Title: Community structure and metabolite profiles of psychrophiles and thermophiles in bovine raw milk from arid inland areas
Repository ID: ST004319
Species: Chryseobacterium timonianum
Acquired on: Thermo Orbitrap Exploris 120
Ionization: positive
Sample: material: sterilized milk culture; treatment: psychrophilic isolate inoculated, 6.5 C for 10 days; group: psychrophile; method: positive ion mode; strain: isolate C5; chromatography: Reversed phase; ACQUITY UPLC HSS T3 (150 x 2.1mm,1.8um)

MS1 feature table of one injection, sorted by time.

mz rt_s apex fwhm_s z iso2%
179.1183 267 7.1e4 2 - -
163.0394 267 5.9e4 10 - -
596.3803 267 5.6e4 2 3 -
200.2014 267 5.1e4 3 - -
118.0866 267 4.3e5 8 - -
324.6217 267 8.8e4 19 - -
811.6430 267 5.4e4 3 - -
259.1237 268 5.7e4 2 1 -
283.1160 268 2.0e5 3 1 -
325.2495 268 1.7e5 3 1 -
238.1423 268 5.0e4 2 - -
198.1495 269 2.2e5 2 1 -
365.2422 269 9.9e4 3 - -
261.1337 269 9.3e4 3 - -
216.1600 269 6.7e4 3 - -
344.1325 269 5.5e4 3 - -
208.1324 269 5.5e4 6 - -
173.0295 269 4.9e4 2 - -
171.0324 269 1.4e5 2 - -
186.1493 269 5.2e4 5 - -
901.6001 270 4.8e4 6 - -
517.3400 270 1.2e5 2 1 -
515.3608 270 6.6e4 3 1 -
574.3040 271 1.7e5 3 1 -
177.1279 271 9.8e4 3 - -
428.2842 271 6.8e4 2 1 -
507.2615 271 5.2e4 3 1 -
901.7133 272 6.1e4 2 - -
243.1574 272 1.3e5 4 1 -
243.2074 273 6.8e4 2 - -
572.3457 273 6.4e4 2 1 -
265.1894 273 6.3e4 2 - -
447.3330 273 1.3e5 2 2 -
331.2102 273 1.2e5 5 - -
309.2282 273 1.2e5 4 - -
286.0164 273 6.2e4 2 - -
302.1394 273 6.2e4 2 - -
487.2928 273 5.0e4 2 - -
282.0223 273 2.1e5 2 1 89
529.3500 274 5.1e4 4 - -
